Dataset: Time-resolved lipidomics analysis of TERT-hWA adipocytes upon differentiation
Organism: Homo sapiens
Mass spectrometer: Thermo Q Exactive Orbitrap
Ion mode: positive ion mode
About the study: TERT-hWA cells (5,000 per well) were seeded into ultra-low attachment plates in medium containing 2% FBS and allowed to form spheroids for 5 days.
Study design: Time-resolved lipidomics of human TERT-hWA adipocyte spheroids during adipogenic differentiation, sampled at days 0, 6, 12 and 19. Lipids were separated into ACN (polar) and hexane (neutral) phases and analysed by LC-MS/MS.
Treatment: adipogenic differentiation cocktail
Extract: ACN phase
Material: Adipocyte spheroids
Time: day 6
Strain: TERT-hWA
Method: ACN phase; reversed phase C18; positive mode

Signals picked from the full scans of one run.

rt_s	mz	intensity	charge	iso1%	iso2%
957	309.2836	4.0e4	-	-	-
957	284.1860	3.8e4	-	-	-
957	555.1777	3.6e4	-	-	-
960	672.7785	3.7e4	-	-	-
960	289.1776	3.6e4	-	-	-
963	429.3192	3.7e4	-	-	-
965	368.4254	4.8e4	-	-	-
968	322.2955	4.4e4	-	-	-
971	513.3717	5.0e4	-	-	-
971	489.8768	4.3e4	-	-	-
971	708.8200	4.2e4	-	-	-
971	336.2384	4.0e4	-	-	-
971	470.8127	3.9e4	-	-	-
973	298.2458	3.8e4	-	-	-
976	326.2542	4.8e4	-	-	-
976	417.3778	3.8e4	-	-	-
976	302.2329	3.5e4	-	-	-
979	300.1138	4.3e4	-	-	-
979	279.1209	4.1e4	-	-	-
979	381.3411	3.8e4	-	-	-
981	252.1809	3.7e4	-	-	-
981	426.2187	3.7e4	-	-	-
981	368.8718	3.4e4	-	-	-
984	393.2880	5.0e4	-	-	-
984	845.8005	4.5e4	-	-	-
984	613.1843	4.3e4	-	-	-
984	495.8345	4.1e4	-	-	-
984	279.1802	3.4e4	-	-	-
984	672.5263	3.3e4	-	-	-
987	606.7879	4.0e4	-	-	-
992	276.8787	4.5e4	-	-	-
992	311.2206	4.3e4	-	-	-
992	582.8631	3.8e4	-	-	-
995	820.7791	4.5e4	-	-	-
995	337.1625	3.5e4	-	-	-
997	647.5592	7.5e4	-	-	-
997	693.8371	4.0e4	-	-	-
997	431.2379	3.5e4	-	-	-
1000	427.8471	5.1e4	-	-	-
1000	601.4721	4.5e4	-	-	-
1000	536.8036	4.3e4	-	-	-
1000	385.2929	4.2e4	-	-	-
1000	272.9415	3.9e4	-	-	-
1000	441.2107	3.9e4	-	-	-
1000	457.3504	3.9e4	-	-	-
1000	369.2977	3.8e4	-	-	-
1003	283.9731	4.4e4	-	-	-
1003	489.8769	4.2e4	-	-	-
1006	310.2009	3.6e4	-	-	-
1008	285.1691	4.0e4	-	-	-
1008	448.2915	3.8e4	-	-	-
1011	672.5267	4.0e4	-	-	-
1013	381.3412	4.5e4	-	-	-
1013	572.8485	4.1e4	-	-	-
1013	563.8222	3.6e4	-	-	-
1016	920.3129	1.0e5	1	91	95
1016	285.2427	4.3e4	-	-	-
1016	628.1937	3.6e4	-	-	-
1019	737.5745	7.4e4	-	-	-
1019	375.2143	3.9e4	-	-	-
1019	604.7907	3.9e4	-	-	-
1019	954.7563	3.7e4	-	-	-
1019	417.3777	3.5e4	-	-	-
1021	319.2846	4.2e4	-	-	-
1021	284.1862	3.6e4	-	-	-
1024	301.1632	3.8e4	-	-	-
1027	278.1317	4.6e4	-	-	-
1029	1054.2984	1.4e5	1	86	89
1029	803.5443	4.7e4	-	-	-
1029	378.3582	4.7e4	-	-	-
1029	353.1573	4.5e4	-	-	-
1029	295.9429	3.9e4	-	-	-
1029	399.2003	3.5e4	-	-	-
1037	494.8308	4.2e4	-	-	-
1040	326.2542	5.6e4	-	-	-
1043	320.2434	4.8e4	-	-	-
1043	344.0350	4.4e4	-	-	-
1043	468.8155	4.4e4	-	-	-
1043	604.7904	4.3e4	-	-	-
1043	775.2732	3.9e4	-	-	-
1045	613.1836	4.8e4	-	-	-
1048	462.1472	6.2e4	-	-	-
1048	265.1050	4.4e4	-	-	-
1048	353.1939	4.0e4	-	-	-
1053	431.2382	4.4e4	-	-	-
1053	309.2838	4.2e4	-	-	-
1056	300.2537	4.8e4	-	-	-
1056	495.8345	4.6e4	-	-	-
1056	318.2279	4.3e4	-	-	-
1056	556.9442	3.8e4	-	-	-
1056	321.2405	3.5e4	-	-	-
1059	672.5259	4.5e4	-	-	-
1059	834.2406	4.1e4	-	-	-
1059	448.3506	4.1e4	-	-	-
1059	750.5598	3.9e4	-	-	-
1067	337.1625	4.7e4	-	-	-
1067	538.1642	4.6e4	-	-	-
1067	420.2600	4.5e4	-	-	-
1067	379.2531	3.9e4	-	-	-
1067	463.1311	3.8e4	-	-	-
